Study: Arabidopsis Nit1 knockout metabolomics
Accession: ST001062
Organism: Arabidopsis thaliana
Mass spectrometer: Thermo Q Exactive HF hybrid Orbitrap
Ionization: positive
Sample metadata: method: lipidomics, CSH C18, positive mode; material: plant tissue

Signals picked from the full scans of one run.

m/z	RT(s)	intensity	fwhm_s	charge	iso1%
556.5310	331	1.6e6	3	1	36
786.6882	331	6.2e5	2	-	-
929.5052	332	2.3e6	4	1	74
552.4333	332	2.1e6	6	-	-
619.5303	332	7.0e5	3	1	44
601.5194	332	4.4e5	3	1	60
226.8767	332	3.8e5	3	2	31
906.5170	332	3.6e5	3	-	-
227.1274	332	3.2e5	3	-	-
629.2255	332	3.2e5	3	1	60
901.5484	332	3.5e5	3	1	63
594.5105	333	1.1e6	3	1	35
840.6572	333	7.0e5	5	1	51
658.5412	333	5.3e5	3	1	38
194.1214	333	3.4e5	6	-	-
553.4382	334	1.1e6	6	1	33
772.7192	334	5.3e5	3	-	-
123.6391	334	4.9e5	3	-	-
810.6273	334	4.6e5	3	1	61
123.6419	334	3.3e5	3	-	-
905.5805	334	3.7e6	4	1	65
606.5096	334	3.2e5	3	-	-
809.0852	335	3.4e6	2	1	22
876.5726	335	8.9e5	4	1	51
799.0961	335	6.9e5	3	-	-
787.5365	335	6.1e5	3	-	-
866.5426	335	5.9e5	3	-	-
196.6528	336	2.9e6	3	2	13
797.5923	336	2.7e6	3	2	94
196.8976	336	2.1e6	3	-	-
196.9035	336	1.4e6	3	-	-
1190.8907	336	6.4e5	2	-	-
184.0737	336	6.2e5	3	-	-
214.1057	336	5.9e5	14	-	-
746.5708	336	3.3e5	3	-	-
830.6383	336	2.9e5	3	-	-
816.5761	336	2.2e6	4	1	44
964.6847	336	9.0e5	3	-	-
824.5572	336	7.9e5	3	1	58
146.0636	336	4.4e5	9	-	-
839.5662	336	2.9e5	3	-	-
192.1387	336	3.5e5	3	-	-
867.5452	336	3.1e5	4	-	-
341.3059	337	3.5e5	4	-	-
124.0872	337	3.4e5	10	-	-
902.6497	337	2.9e6	3	1	45
963.6817	337	2.2e6	4	-	-
732.5555	337	5.4e5	2	-	-
924.6313	337	5.0e5	3	-	-
780.5537	337	4.9e5	4	-	-
821.5907	337	4.6e5	3	2	81
203.1509	337	4.5e5	3	-	-
212.0747	337	4.4e5	14	-	-
811.1030	337	3.9e5	3	-	-
740.5206	338	2.6e6	3	1	43
142.0042	338	3.1e5	19	-	-
834.6000	339	2.9e6	4	1	53
324.2174	339	1.8e6	15	-	-
242.1210	339	6.9e5	60	-	-
436.3427	339	5.2e5	14	-	-
762.5029	339	4.6e5	4	1	63
214.0699	339	4.2e5	9	-	-
923.5194	339	3.1e5	2	1	78
838.5579	339	2.9e5	5	-	-
800.6568	340	1.2e6	4	1	55
619.5307	340	8.7e5	3	1	40
414.3736	340	8.0e5	3	1	38
611.5567	340	5.8e5	4	-	-
805.6120	340	4.7e5	4	1	61
819.5394	340	4.7e5	3	-	-
582.5105	340	4.5e5	4	1	48
325.2210	340	3.4e5	14	-	-
889.5119	340	3.4e5	3	-	-
130.1615	340	3.2e5	26	-	-
367.2681	340	3.2e5	7	-	-
664.6039	340	2.9e5	4	-	-
587.4657	340	4.0e5	3	1	40
629.5671	340	3.8e5	3	1	52
883.5399	341	7.0e5	3	1	56
233.1125	341	5.6e5	36	-	-
656.5839	341	4.7e5	4	1	48
661.5397	341	4.1e5	3	1	34
214.1468	342	3.5e5	12	-	-
913.5105	343	3.5e6	4	1	78
824.6259	343	2.0e6	4	1	53
890.5207	343	1.7e6	4	-	-
978.6333	343	6.3e5	4	-	-
905.5802	343	5.1e5	4	1	49
214.0803	344	1.7e6	30	-	-
219.0478	344	7.9e5	59	-	-
281.1655	344	7.8e5	43	1	9
214.0709	344	4.5e5	11	-	-
992.6479	344	2.9e5	3	-	-
829.5817	344	3.7e6	4	1	56
869.5593	344	6.3e5	4	1	67
979.6365	344	4.9e5	4	-	-
789.6168	345	3.4e6	3	1	55
812.6936	345	8.4e5	3	1	60
887.5665	345	7.3e5	4	1	58
767.6303	345	6.5e5	3	1	61
151.0756	345	6.1e5	4	-	-
811.6738	345	3.8e5	2	-	-
815.6366	345	3.4e5	4	1	17
917.5808	345	3.0e5	4	-	-
828.6571	345	1.3e6	4	1	60
788.5191	345	1.2e6	5	1	48
547.3463	345	9.8e5	3	1	40
758.5702	345	7.2e5	4	1	47
796.5846	345	3.6e5	4	-	-
186.1353	345	3.5e5	4	-	-
850.6395	346	1.5e6	6	1	60
533.4437	346	1.3e6	5	-	-
955.6334	346	4.3e5	4	1	74
194.1215	346	3.3e5	15	-	-
537.5363	347	3.6e6	4	1	37
515.4137	347	1.2e6	5	1	32
919.5583	347	9.9e5	3	1	72
800.6182	347	9.4e5	4	1	44
537.3958	347	8.0e5	6	1	43
791.5662	347	7.8e5	3	-	-
540.5358	347	7.2e5	4	1	30
769.4879	347	5.1e5	8	-	-
624.6415	347	5.0e5	4	1	48
146.0637	347	3.0e5	8	-	-
214.1012	347	1.3e6	10	-	-
834.6007	347	3.9e5	3	1	72
214.0331	347	3.6e5	4	-	-
195.1577	348	3.4e5	26	-	-
770.5710	348	3.3e6	4	1	47
993.6502	348	2.6e6	3	1	52
413.2669	348	1.1e6	13	1	29
868.6078	348	8.7e5	5	1	56
988.6944	348	7.3e5	3	1	49
188.0551	348	6.0e5	34	-	-
814.5348	348	3.0e5	3	1	64
842.5919	349	1.5e6	6	-	-
366.2644	349	1.4e6	25	-	-
792.5525	349	7.9e5	3	1	47
451.3578	349	1.5e6	3	-	-
551.4256	349	8.7e5	4	1	50
452.3635	349	8.2e5	4	1	32
130.1614	349	3.5e5	10	-	-
843.5958	350	8.8e5	4	1	29
478.3900	350	7.6e5	14	1	42
864.5738	350	5.0e5	4	1	63
129.1024	350	4.7e5	32	-	-
191.0707	350	4.6e5	3	-	-
132.1385	350	3.9e5	25	-	-
629.4553	351	3.0e6	3	1	51
749.6242	351	2.2e6	3	1	62
313.2738	351	2.2e6	3	1	18
573.4886	351	2.0e6	3	1	43
637.5599	351	1.9e6	3	1	24
335.2584	351	1.9e6	4	1	21
152.1285	351	1.4e6	3	-	-
300.1450	351	1.4e6	60	-	-
789.6165	351	1.3e6	4	1	53
152.1325	351	9.6e5	3	-	-
671.4401	351	8.3e5	4	1	46
153.3673	351	6.2e5	3	-	-
152.3793	351	5.9e5	3	-	-
308.2078	351	4.3e5	32	-	-
152.3832	351	4.0e5	3	-	-
153.3712	351	3.8e5	3	-	-
678.6037	351	3.5e5	2	-	-
230.1406	351	3.3e5	6	-	-
659.5385	351	3.2e5	4	-	-
609.4709	351	3.0e5	2	-	-
764.5325	351	3.0e5	2	-	-
784.6614	351	2.6e6	4	1	50
656.4744	351	3.1e5	6	-	-
213.2307	352	3.0e5	3	-	-
617.5151	352	1.3e6	3	1	45
662.5740	352	9.1e5	3	1	47
337.2742	352	7.1e5	3	-	-
599.5044	352	4.9e5	3	1	51
863.0118	352	3.3e5	2	2	84
1165.0096	352	1.2e6	2	1	75
214.1019	352	1.2e6	7	-	-
655.4711	352	7.2e5	4	-	-
158.6324	352	4.4e5	4	-	-
144.1750	352	4.3e5	41	-	-
135.0840	352	3.3e5	2	-	-
508.5825	353	2.3e6	4	1	35
170.1172	353	6.5e5	4	-	-
792.6061	353	5.0e5	4	-	-
1191.0239	353	4.6e5	3	1	93
664.3920	353	3.7e5	4	-	-
170.1217	353	3.5e5	3	-	-
535.5287	353	1.8e6	4	1	22
779.5957	353	1.7e6	3	1	22
165.8606	353	1.3e6	4	-	-
753.5724	353	9.2e5	3	-	-
165.8651	353	8.2e5	3	-	-
166.1114	353	5.6e5	4	-	-
607.3920	353	5.3e5	4	-	-
767.5844	353	5.1e5	3	-	-
732.4962	353	3.8e5	3	-	-
166.1159	353	3.5e5	4	-	-
1126.0456	353	3.3e5	3	-	-
214.1091	354	3.3e5	18	-	-
778.5912	355	3.3e6	4	-	-
736.5440	355	1.8e6	3	1	50
731.4922	355	8.1e5	4	-	-
701.4108	355	7.5e5	4	1	49
848.5066	355	6.6e5	4	1	59
722.5316	355	6.1e5	3	-	-
888.5716	355	4.7e5	4	-	-
187.6366	355	4.5e5	3	-	-
963.5881	355	4.3e5	3	-	-
793.6108	355	3.9e5	3	-	-
694.4968	355	3.9e5	3	1	30
1127.0486	355	3.8e5	3	-	-
753.4235	355	3.4e5	3	-	-
818.5632	355	3.0e5	4	-	-
722.5004	355	2.9e5	4	-	-
743.3959	355	2.9e5	2	-	-
163.1331	355	1.7e6	11	-	-
214.0740	355	5.7e5	29	-	-
214.1479	355	3.5e5	10	-	-
887.5658	356	8.1e5	6	-	-
662.5733	356	4.5e5	2	-	-
214.1012	357	1.0e6	6	-	-
279.1528	357	5.9e5	5	-	-
313.2741	358	3.6e6	3	1	21
577.5198	358	2.9e6	3	1	37
339.2898	358	2.8e6	3	1	21
795.5393	358	1.1e6	3	1	47
595.5302	358	1.0e6	3	-	-
802.6422	358	8.9e5	3	1	60
258.0980	358	7.0e5	34	-	-
814.6330	358	4.6e5	4	1	48
801.6209	358	4.5e5	3	-	-
194.8879	358	4.4e5	3	-	-
193.6491	358	3.1e5	3	-	-
865.5274	358	3.7e6	3	1	58
770.5709	358	2.5e6	3	1	45
350.2547	358	8.5e5	15	-	-
847.5525	358	5.1e5	4	1	37
837.5240	358	4.7e5	4	1	58
792.5536	358	4.5e5	3	1	61
904.5672	358	3.8e5	3	-	-
796.5861	358	3.3e5	3	1	45
420.8099	358	3.0e5	2	2	66
909.5386	359	2.0e6	4	1	67
130.1614	359	3.2e5	5	-	-
891.5280	359	1.2e6	4	1	75
931.5206	359	6.3e5	4	1	69
596.5288	359	5.5e5	5	1	33
762.6019	359	7.0e5	4	1	47
228.1052	360	6.5e5	43	-	-
214.1021	360	1.3e6	11	-	-
938.6794	361	3.8e6	3	1	53
749.6243	361	2.6e6	3	1	70
324.2174	361	1.5e6	14	1	26
925.5345	361	1.4e6	3	1	68
413.2668	361	1.1e6	9	1	29
187.0619	361	9.4e5	43	-	-
660.5579	361	6.9e5	3	1	39
665.5125	361	4.7e5	3	1	45
436.3425	361	4.3e5	10	-	-
769.4879	361	4.0e5	10	-	-
579.5355	361	3.5e5	2	1	46
947.5154	361	3.4e5	2	1	72
766.6514	361	2.9e5	3	1	51
768.5787	362	2.4e6	4	1	51
317.1155	362	3.0e5	5	-	-
187.0578	363	6.3e5	40	1	21
810.5996	364	2.4e6	4	1	44
236.1679	364	1.9e6	14	-	-
903.5647	364	1.2e6	4	1	62
782.6459	364	9.5e5	4	1	39
209.0812	364	8.6e5	3	-	-
200.0740	364	8.3e5	33	-	-
191.0706	364	6.2e5	3	-	-
880.6291	364	5.8e5	5	1	42
811.6713	364	4.0e5	3	-	-
194.1214	364	3.9e5	13	-	-
167.0341	364	3.0e5	2	-	-
765.6181	364	3.0e5	5	1	73
654.6043	364	2.4e6	5	1	44
767.6347	364	9.7e5	3	1	60
197.1508	364	7.1e5	3	2	12
998.7226	364	6.1e5	3	-	-
583.4155	364	5.8e5	3	1	57
210.6643	364	5.2e5	6	-	-
197.1566	364	4.6e5	3	-	-
197.4017	364	3.8e5	3	-	-
758.5697	364	3.7e5	4	-	-
764.5314	364	3.6e5	3	1	53
812.6902	364	3.0e5	7	-	-
214.1452	365	3.1e5	3	-	-
366.2644	365	1.3e6	13	-	-
478.3899	365	8.8e5	9	-	-
996.7150	365	4.9e5	3	1	64
969.6499	366	1.8e6	4	1	54
964.6959	366	6.6e5	5	1	49
146.0636	366	3.5e5	20	-	-
1001.6702	366	3.4e5	3	1	70
206.0896	366	9.5e5	42	-	-
800.6252	367	1.8e6	4	1	44
852.6489	367	5.5e5	4	1	68
814.6333	367	3.0e6	4	1	52
805.5815	367	2.8e6	4	1	47
247.1669	367	5.3e5	43	-	-
907.5347	367	3.0e6	2	1	65
367.2679	367	3.8e5	13	-	-
551.5518	367	3.8e5	3	1	50
132.1385	367	3.6e5	14	-	-
276.1993	367	3.4e5	33	-	-
131.1625	368	1.5e6	5	-	-
891.5282	368	7.1e5	3	-	-
551.4260	368	4.3e5	3	-	-
221.3845	368	3.3e5	3	-	-
552.4316	368	3.2e5	4	-	-
536.5772	368	3.5e5	2	-	-
905.5765	369	4.0e5	6	-	-
142.0041	370	3.0e5	2	-	-
894.0319	370	5.4e5	4	1	66
835.5343	370	5.4e5	5	-	-
1090.7170	370	4.3e5	4	-	-
721.5583	371	6.2e5	5	-	-
834.5311	371	6.0e5	4	-	-
223.3888	371	3.8e6	6	2	38
980.6478	371	3.1e6	8	1	80
223.6393	371	2.7e6	6	2	19
994.6652	371	2.0e6	6	1	81
223.1303	371	5.4e5	3	-	-
954.6044	371	4.8e5	4	-	-
893.0586	371	4.2e5	5	-	-
568.4279	372	6.1e5	5	-	-
615.2463	372	6.1e5	3	1	37
886.2458	372	5.5e5	3	-	-
878.5218	372	5.1e5	3	-	-
770.5836	372	1.8e6	4	1	24
720.5537	372	1.7e6	6	-	-
1008.6808	372	9.8e5	6	1	90
953.6021	372	4.6e5	7	-	-
1089.7096	372	4.2e5	6	-	-
751.5515	373	6.9e5	4	-	-
1088.7057	373	3.6e5	7	-	-
887.2344	373	3.4e5	3	-	-
838.6582	374	9.6e5	4	1	64
146.0636	374	3.7e5	9	-	-
551.4255	375	5.5e5	3	-	-
584.5259	375	4.6e5	2	-	-
912.6917	375	2.9e5	2	-	-
844.6076	375	2.7e6	2	1	54
552.4328	375	1.7e6	5	1	41
939.5488	375	1.6e6	3	1	71
746.5708	375	1.6e6	3	-	-
870.6222	375	1.5e6	3	1	49
748.6147	375	5.7e5	3	-	-
688.5732	375	4.8e5	4	1	60
782.6448	375	4.7e5	2	-	-
766.6518	375	4.6e5	3	-	-
930.6826	375	4.6e5	2	-	-
840.6519	375	4.3e5	2	-	-
747.6087	375	4.2e5	3	-	-
896.6752	375	3.9e5	3	1	27
569.4336	375	3.5e5	4	-	-
938.5383	375	3.3e5	2	-	-
764.5317	375	3.3e5	3	-	-
843.6746	375	3.2e5	2	-	-
544.4968	375	3.0e5	3	-	-
214.0743	376	4.7e5	6	-	-
749.6240	377	2.5e6	4	1	63
679.6186	377	1.1e6	6	-	-
810.6010	377	8.7e5	4	1	54
826.6781	377	7.1e5	4	1	49
543.4931	377	5.8e5	3	-	-
732.6664	377	3.3e5	5	-	-
697.6288	377	5.9e5	4	1	50
848.6604	377	4.2e5	3	-	-
907.5352	378	2.1e6	4	1	67
789.6169	378	1.6e6	5	1	53
888.5667	378	5.7e5	6	-	-
800.6608	378	3.4e5	4	1	51
737.6217	378	2.9e5	6	1	58
663.4545	378	4.4e5	8	-	-
631.4709	379	2.7e6	4	1	42
163.1331	379	1.8e6	40	-	-
638.5735	379	2.7e6	4	1	48
593.5151	379	1.9e6	3	1	34
152.6324	379	1.3e6	3	-	-
683.4844	379	8.8e5	4	1	42
152.6364	379	8.5e5	4	-	-
680.6216	379	6.9e5	7	1	34
263.2371	379	6.5e5	3	-	-
152.8832	379	5.7e5	3	-	-
153.8711	379	5.0e5	4	-	-
367.2678	379	4.1e5	7	-	-
782.6447	379	3.7e5	3	-	-
152.8871	379	3.3e5	3	-	-
153.8752	379	3.3e5	4	-	-
214.1478	379	2.9e5	7	-	-
673.4557	380	8.4e5	4	1	40
129.1024	380	4.1e5	20	-	-
867.5435	380	3.3e6	4	1	66
931.5959	381	6.0e5	2	1	44
